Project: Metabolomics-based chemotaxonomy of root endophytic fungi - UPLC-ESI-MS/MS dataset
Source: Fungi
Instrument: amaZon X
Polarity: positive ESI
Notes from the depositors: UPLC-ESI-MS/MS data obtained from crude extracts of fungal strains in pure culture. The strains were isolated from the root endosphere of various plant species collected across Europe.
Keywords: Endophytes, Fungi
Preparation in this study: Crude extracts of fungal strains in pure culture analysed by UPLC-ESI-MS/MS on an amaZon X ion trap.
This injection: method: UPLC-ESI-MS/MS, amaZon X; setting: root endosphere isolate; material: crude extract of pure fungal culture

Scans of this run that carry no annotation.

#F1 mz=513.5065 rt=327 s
199.135=14
245.093=100
344.170=22
355.098=16
357.142=15
373.120=58
414.055=16
471.128=14
477.140=15
478.295=13
486.241=12
494.104=56
495.095=55
496.055=51
496.737=16
497.132=50
505.652=20
506.227=12

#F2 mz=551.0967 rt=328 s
230.091=21
420.710=22
470.241=22
475.118=18
479.206=34
487.055=24
488.053=23
497.158=33
507.189=52
508.119=26
514.045=30
516.246=17
531.222=73
532.131=86
533.204=100
534.187=71
535.179=50
540.566=18

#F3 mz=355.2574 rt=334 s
160.084=5
301.086=4
319.048=56
320.029=12
337.082=100
338.066=24

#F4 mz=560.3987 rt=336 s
419.149=14
429.120=16
461.157=16
496.095=17
496.997=27
498.163=21
515.200=23
517.198=25
523.134=14
524.330=17
525.247=27
541.156=79
542.189=93
542.619=16
543.195=100
544.189=47
550.658=21
551.101=26

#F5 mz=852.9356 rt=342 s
398.397=19
399.311=18
706.368=69
706.805=4
707.404=100
708.375=47

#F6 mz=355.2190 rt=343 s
172.959=4
219.084=4
282.076=4
300.966=3
308.010=7
309.154=4
318.087=5
319.086=44
320.087=10
336.119=20
337.066=100
338.151=19
353.115=5

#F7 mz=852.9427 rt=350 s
398.341=31
399.294=20
426.272=5
706.372=100
707.410=88
708.412=52
760.879=6
808.513=6
832.407=6
833.386=5
834.151=12
842.141=6
843.803=5
850.522=10

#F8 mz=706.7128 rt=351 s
380.385=14
393.147=7
398.280=55
399.304=39
438.227=7
553.680=8
560.331=100
561.292=45
561.503=13
562.367=10
564.066=8
605.428=7
668.401=7
676.241=10
687.180=15
688.178=19
689.193=9
690.254=9

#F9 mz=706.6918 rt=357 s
398.328=29
399.331=18
437.303=16
503.090=18
560.313=97
561.297=60
562.330=16
645.155=19
671.209=18
686.313=30
687.282=59
688.189=76
688.902=17
689.335=100
690.305=31
696.932=15
698.246=26
704.350=45

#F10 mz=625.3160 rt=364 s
364.091=6
460.154=8
461.133=3
462.077=8
463.090=5
488.092=100
489.071=37
490.099=7
511.171=5
589.237=4
606.226=6
607.188=13
608.193=11

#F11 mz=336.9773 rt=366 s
143.045=21
189.000=73
201.048=8
205.083=100
221.043=21
231.048=23
236.041=34
249.059=23
267.072=85
273.044=8
277.055=12
281.099=12
290.095=12
291.024=11
307.040=16
317.128=31
318.121=18
319.152=38

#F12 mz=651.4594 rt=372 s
437.229=6
463.195=100
464.172=31
481.208=16
564.256=6
587.169=8
588.194=7
590.079=7
604.892=6
605.114=8
605.988=8
611.861=8
613.996=6
632.218=35
633.177=21
634.257=10
634.903=6
635.236=8

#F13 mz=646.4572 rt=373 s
215.136=23
259.088=9
347.176=19
435.150=13
459.292=11
480.241=10
523.345=11
567.202=14
583.156=11
584.146=11
611.204=100
612.266=38
627.174=44
628.234=15
629.183=89
630.015=21
630.271=22
638.855=11

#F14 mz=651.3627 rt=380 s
244.094=28
463.196=19
491.023=21
592.357=17
598.129=25
606.033=17
616.159=23
631.335=23
632.112=100
632.342=21
632.982=39
633.213=36
634.165=94
635.136=67
641.158=30
642.258=25
643.231=29
649.253=49

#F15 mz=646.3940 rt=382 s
303.080=21
433.213=20
447.192=20
521.330=25
583.017=23
593.254=24
600.164=22
601.010=24
603.269=29
609.209=41
610.112=22
611.237=58
614.157=25
626.453=22
627.184=100
628.215=66
629.218=96
630.284=39

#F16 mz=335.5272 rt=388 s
189.031=10
193.048=6
193.973=7
201.155=6
205.163=6
231.094=6
236.006=22
249.076=6
267.063=6
272.034=8
289.069=19
310.898=6
316.259=16
317.014=100
318.066=13
319.245=9
322.022=7
333.797=6

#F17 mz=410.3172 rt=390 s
134.097=10
162.081=36
190.029=77
191.006=6
283.137=100
284.139=23
288.100=4
288.733=8
289.074=25
323.085=7
348.016=4
349.133=7
365.068=6
367.042=5
373.136=6
391.163=11
392.167=17
393.183=16

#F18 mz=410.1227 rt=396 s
134.096=5
162.088=24
190.058=56
191.089=5
251.175=5
283.148=100
284.113=14
287.129=5
289.039=16
321.202=5
349.178=5
375.107=5
379.229=4
390.166=8
391.222=18
392.170=14
393.215=5
400.032=5

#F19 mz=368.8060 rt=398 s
107.061=16
178.991=18
229.165=17
257.183=15
275.172=58
277.202=35
284.117=17
293.133=30
295.962=16
322.214=16
322.711=18
331.073=21
333.215=16
349.211=100
350.066=78
351.142=86
351.838=27
356.959=19

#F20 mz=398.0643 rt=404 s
210.220=38
253.135=33
283.130=29
327.294=63
337.126=41
338.109=49
342.136=27
353.062=57
354.140=31
355.317=32
362.324=50
376.910=35
378.215=37
378.868=31
379.124=100
380.212=95
381.087=30
396.334=65

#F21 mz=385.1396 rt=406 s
155.090=15
173.061=9
177.127=7
193.133=13
195.158=10
211.133=14
229.120=100
253.093=5
257.148=5
275.180=19
293.174=66
311.210=13
326.090=6
349.188=13
365.217=18
366.000=8
367.199=54
368.189=7

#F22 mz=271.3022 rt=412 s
107.054=27
111.151=26
123.081=36
132.022=48
139.084=13
150.990=14
185.084=26
214.959=21
219.928=14
225.085=25
227.147=27
237.115=18
246.959=32
248.897=16
252.087=87
253.056=100
257.866=24
260.120=84

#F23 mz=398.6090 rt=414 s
227.149=45
299.879=42
310.096=80
321.055=44
325.047=51
339.021=37
352.136=32
353.130=54
354.008=84
355.095=36
361.166=32
363.148=35
368.090=33
379.089=100
380.190=93
381.154=68
382.039=43
389.143=54

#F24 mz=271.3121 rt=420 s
125.063=31
135.137=32
143.116=21
143.971=36
151.928=22
158.132=56
158.934=22
198.053=21
211.167=24
217.148=46
229.053=30
235.238=100
241.186=27
241.947=40
251.062=71
252.096=84
253.122=53
256.995=28

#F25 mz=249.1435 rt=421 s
115.100=55
115.958=6
117.100=23
135.173=6
150.991=6
171.992=5
173.131=100
180.929=5
203.119=6
207.024=7
221.096=14
229.177=14
230.079=5
231.093=11
232.085=11
233.067=11
235.982=5
246.052=10

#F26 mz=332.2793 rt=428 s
156.152=3
172.119=12
186.146=9
261.136=9
278.198=15
279.191=21
296.226=100
297.161=6
313.279=5
314.246=18
315.141=3

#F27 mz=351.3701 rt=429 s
119.154=9
135.105=17
137.137=12
147.116=9
149.184=9
159.109=9
161.106=11
163.096=12
171.088=14
175.142=30
177.115=10
241.126=51
259.167=58
260.092=9
277.200=100
278.142=16
331.995=12
333.173=25

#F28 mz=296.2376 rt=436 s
109.110=5
121.152=5
123.144=6
151.107=7
153.087=8
159.132=6
161.065=7
167.929=8
179.075=9
195.110=5
201.169=6
233.230=35
243.193=34
259.209=6
261.163=46
277.182=45
278.187=27
279.182=100

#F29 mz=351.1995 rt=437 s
145.158=26
147.110=27
159.094=29
161.159=24
171.078=36
175.140=23
239.102=29
241.160=62
257.228=25
259.157=100
275.150=84
276.197=20
277.157=58
293.068=20
331.178=20
332.167=47
333.137=29
334.244=27

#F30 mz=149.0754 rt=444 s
119.020=22
121.101=100
123.960=42
130.990=55

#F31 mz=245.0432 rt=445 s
107.139=16
111.151=11
120.137=24
135.038=23
149.007=21
155.128=13
171.076=10
172.022=11
172.959=35
173.959=11
187.053=10
189.182=12
198.019=21
204.959=12
217.079=100
219.960=12
221.147=11
224.028=14

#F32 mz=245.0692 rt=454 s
109.147=15
120.051=52
134.990=51
146.022=16
171.016=17
172.969=100
180.022=16
183.033=17
184.202=45
213.116=10
213.940=10
215.060=16
217.075=55
217.978=12
225.188=15
226.065=26
228.269=26
243.084=15

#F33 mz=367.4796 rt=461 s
149.057=9
171.005=5
177.069=8
191.151=4
255.938=4
257.173=7
274.202=5
275.154=54
276.178=6
293.208=27
294.185=5
307.096=5
321.270=6
325.089=4
348.140=19
349.201=100
350.227=20
351.172=6

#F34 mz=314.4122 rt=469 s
157.082=24
186.237=29
216.104=34
217.068=26
253.167=23
257.191=27
268.160=42
273.031=28
277.164=47
278.140=37
279.232=28
280.048=24
285.058=28
286.926=25
295.241=85
296.212=100
297.178=24
298.244=31

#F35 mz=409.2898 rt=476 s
162.063=20
190.063=53
269.120=29
277.059=13
281.102=23
283.153=100
288.811=10
289.064=22
295.105=62
309.148=37
319.211=9
325.070=13
334.102=10
335.160=25
364.163=16
389.171=43
390.151=15
391.207=35

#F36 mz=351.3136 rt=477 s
149.157=15
151.119=22
161.148=23
163.131=11
171.110=14
175.104=24
179.115=14
199.117=16
231.195=18
241.181=46
257.139=11
258.104=10
259.159=71
275.188=11
277.188=100
315.164=10
332.230=13
333.169=22

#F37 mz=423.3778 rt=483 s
223.021=14
225.098=12
252.084=13
253.242=11
255.098=20
268.989=14
295.090=100
305.116=17
351.059=55
352.071=23
353.054=16
367.085=11
369.016=58
369.175=11
370.220=13
388.115=12
395.307=12
405.300=31

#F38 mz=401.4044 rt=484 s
129.053=7
183.078=9
201.080=100
202.144=8
311.111=17
329.064=31
330.216=3
383.126=9

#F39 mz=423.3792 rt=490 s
177.061=11
209.170=16
279.104=23
281.082=14
295.105=21
299.067=12
335.166=12
337.180=17
349.156=17
374.030=11
377.193=17
377.933=15
387.195=15
392.182=14
404.222=28
405.266=100
406.242=45
407.245=19

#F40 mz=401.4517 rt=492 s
129.129=10
201.060=100
255.111=12
300.998=9
302.070=6
311.104=26
323.135=7
328.205=7
328.782=10
329.100=34
330.073=7
365.228=29
366.100=8
374.122=6
382.322=18
383.105=46
383.312=7
384.204=15

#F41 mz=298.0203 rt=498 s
111.150=5
123.118=3
135.157=6
151.141=6
163.148=3
165.104=4
170.115=8
179.160=5
195.162=3
207.142=3
243.184=11
245.246=24
261.175=17
263.178=27
278.241=13
279.194=100
280.171=22
281.167=11

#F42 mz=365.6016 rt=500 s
172.909=17
175.155=32
178.126=19
193.052=60
194.092=19
245.170=57
246.240=15
249.144=15
273.115=42
291.143=100
292.225=13
293.174=55
308.112=15
329.197=20
341.809=14
346.021=18
347.248=33
348.145=26

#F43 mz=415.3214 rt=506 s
117.107=5
119.101=100
120.120=7
127.036=8
133.120=17
151.089=6
246.958=6
251.107=3
259.090=6
277.083=12
279.070=12
295.064=41
296.023=4
397.143=13
398.146=5

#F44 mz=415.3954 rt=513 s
119.113=100
120.132=7
126.991=11
133.054=6
246.971=9
258.957=6
276.994=7
279.115=4
295.076=37
397.145=15

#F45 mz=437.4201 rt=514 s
209.110=7
242.979=5
259.039=6
265.148=10
267.132=25
268.230=12
283.193=8
284.196=9
285.207=5
293.275=4
303.099=100
304.065=12
378.086=6
407.068=11
418.903=9
419.147=10
419.423=4
421.236=11

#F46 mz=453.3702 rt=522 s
219.082=15
317.050=20
328.124=17
387.174=22
389.143=14
395.088=18
406.246=16
407.092=22
407.367=18
408.106=21
417.274=23
419.243=18
434.153=45
434.327=21
435.192=84
436.121=100
437.193=22
444.161=15

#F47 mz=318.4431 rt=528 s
218.982=4
257.899=4
264.176=4
265.256=4
270.235=8
282.272=55
283.268=11
291.163=3
299.177=5
300.264=100
301.197=17

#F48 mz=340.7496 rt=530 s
137.133=5
155.137=4
186.233=84
200.173=100
201.175=16
237.085=3
269.128=3
281.045=4
293.831=10
320.992=9
322.296=9

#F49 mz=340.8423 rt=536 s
149.132=3
155.153=16
180.959=4
186.211=100
187.221=5
200.195=62
201.198=4
221.105=5
250.991=3
269.126=5
282.085=3
283.106=4
292.904=5
293.797=4
321.170=11
322.217=7
323.139=8
330.678=4

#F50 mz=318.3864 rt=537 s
149.123=7
213.063=7
221.178=6
237.123=6
247.237=9
252.102=5
264.265=6
265.061=10
265.216=9
271.101=10
272.931=8
281.236=10
282.328=26
287.189=6
298.087=6
299.198=38
300.226=100
301.164=16

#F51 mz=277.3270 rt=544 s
121.146=17
123.123=11
135.125=14
147.120=12
149.160=16
159.102=11
161.126=12
171.104=15
175.110=18
189.112=14
193.138=16
207.131=67
217.201=47
221.131=22
231.241=19
241.193=89
259.157=100
260.140=16

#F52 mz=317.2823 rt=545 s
105.084=23
106.124=21
145.084=16
163.081=24
175.170=23
189.171=24
212.213=15
216.048=26
216.940=58
257.148=26
263.066=26
280.264=56
282.199=27
296.987=54
298.203=100
299.234=49
299.681=28
300.253=26

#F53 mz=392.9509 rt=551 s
213.159=6
225.053=5
268.187=11
269.108=23
270.990=7
275.204=5
285.084=7
296.049=6
309.132=6
309.344=5
317.171=100
318.144=17
335.184=5
370.706=8
373.201=35
374.172=17
375.214=69
376.138=22

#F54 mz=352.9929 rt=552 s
121.140=12
135.117=17
149.151=12
161.169=12
163.150=13
173.171=12
177.168=8
179.141=87
180.137=9
187.123=9
243.183=60
244.201=10
261.193=100
262.184=13
263.177=10
277.183=64
278.180=13
335.232=36

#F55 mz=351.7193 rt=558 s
107.104=3
121.139=8
133.094=4
135.159=13
145.139=4
149.153=8
151.143=3
161.116=7
163.162=4
179.142=100
180.143=15
199.137=3
221.141=5
241.169=3
259.204=7
277.182=80
278.159=12
295.192=3

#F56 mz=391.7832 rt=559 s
123.022=4
181.837=5
213.134=6
225.053=4
249.033=6
266.116=4
317.201=100
318.251=8
330.197=4
351.182=6
362.742=5
363.210=4
365.053=7
366.053=6
373.263=63
374.136=10
374.303=8
382.085=5

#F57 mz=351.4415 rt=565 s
121.120=4
133.132=3
135.159=5
147.156=4
149.138=5
151.112=6
161.139=5
163.153=4
175.105=4
179.123=24
185.124=4
217.071=4
235.146=3
241.178=10
259.174=8
277.171=100
278.171=19
295.202=7

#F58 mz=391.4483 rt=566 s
211.147=18
221.116=17
222.046=15
230.053=18
253.178=30
263.203=19
268.062=16
288.147=17
291.109=17
317.113=61
317.297=14
320.053=20
333.051=30
367.242=13
370.092=14
373.280=100
374.182=29
375.213=27

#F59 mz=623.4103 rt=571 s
338.278=5
369.118=51
423.182=100
424.181=17
441.193=13
477.185=55
478.292=14
489.237=6
495.195=48
496.120=6
551.183=66
552.157=24
565.266=6
569.180=57
570.055=14
571.057=6
585.952=6
604.123=9

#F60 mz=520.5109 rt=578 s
184.077=24
502.270=100
503.297=30
504.226=5

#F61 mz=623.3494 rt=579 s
621.373=100
623.342=13

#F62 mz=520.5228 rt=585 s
184.028=27
242.285=9
299.099=4
375.307=6
389.270=5
391.194=7
405.189=6
407.174=11
408.192=5
409.171=8
411.165=4
449.238=4
486.214=4
499.208=4
501.282=10
502.280=100
503.266=45
504.224=15

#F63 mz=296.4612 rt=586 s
109.107=4
152.132=3
233.236=4
243.159=7
261.233=13
278.160=5
279.204=100
280.177=17

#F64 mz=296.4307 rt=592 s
121.131=7
135.164=11
137.153=7
147.144=5
149.103=9
156.135=5
163.190=6
175.131=4
233.211=34
241.176=5
243.191=32
259.179=10
261.210=38
262.207=4
277.182=59
278.196=17
279.193=100
280.245=10

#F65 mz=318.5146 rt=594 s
150.991=41
169.116=41
216.926=48
217.907=87
218.977=48
260.178=30
261.979=30
270.865=26
281.336=33
281.804=25
282.263=91
292.109=35
298.302=100
299.239=94
300.252=93
301.089=87
315.151=29
316.165=29

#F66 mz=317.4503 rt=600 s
185.116=44
191.208=30
204.147=43
214.990=52
216.959=100
220.930=67
236.056=50
244.928=46
246.957=17
257.022=36
258.958=31
263.071=82
282.334=36
287.725=9
289.989=19
292.896=78
298.215=48
300.179=89

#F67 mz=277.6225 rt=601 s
107.147=7
121.104=5
135.090=26
149.194=7
157.198=4
159.083=4
161.063=6
163.135=9
179.108=100
180.128=14
189.148=7
195.050=4
221.164=5
231.195=6
235.161=12
236.137=4
241.195=8
259.250=17

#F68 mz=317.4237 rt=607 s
165.053=15
169.053=14
171.209=17
175.147=21
214.241=28
216.944=26
218.053=23
253.991=33
256.059=17
269.183=16
271.255=13
277.220=20
280.235=100
297.269=23
298.155=27
299.327=65
300.172=36
309.277=38

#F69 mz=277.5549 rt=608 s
121.131=51
133.108=31
135.167=51
147.164=40
149.120=51
161.156=62
163.154=38
165.143=88
171.143=42
175.139=37
179.123=74
185.100=33
207.122=43
217.187=40
231.181=51
235.107=29
241.148=100
259.142=95

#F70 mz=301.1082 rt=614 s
110.077=8
164.178=3
170.985=9
171.876=7
193.084=5
206.990=3
245.012=100
245.977=5
264.992=5
270.303=4
281.206=6
281.788=4
282.293=5
283.161=16
284.053=6
296.773=6

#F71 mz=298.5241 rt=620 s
121.155=15
152.928=13
163.178=19
167.116=22
170.086=11
178.963=10
184.178=21
195.222=12
235.007=12
245.104=15
261.174=45
263.054=11
277.209=61
278.188=100
279.202=67
280.199=21
282.251=20
282.990=15

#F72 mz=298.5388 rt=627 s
131.116=12
134.178=11
162.903=13
165.087=35
179.147=13
180.035=15
186.898=12
198.115=11
199.918=13
222.072=12
243.179=12
255.945=11
261.129=12
263.153=18
278.209=17
279.197=100
280.192=50
281.243=9

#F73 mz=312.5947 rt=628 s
105.075=13
158.928=3
167.053=4
172.204=100
173.159=9
194.147=3
205.057=12
206.085=4
219.017=4
233.149=31
234.085=6
251.928=3
266.116=3
277.116=4
293.023=12
295.136=3

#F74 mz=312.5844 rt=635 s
151.034=12
172.180=79
173.212=10
181.056=22
215.006=11
218.929=8
219.185=15
233.116=100
234.085=15
247.835=8
248.276=10
275.274=9
293.147=20
293.342=9
293.985=22
294.273=9
295.123=10
296.353=25
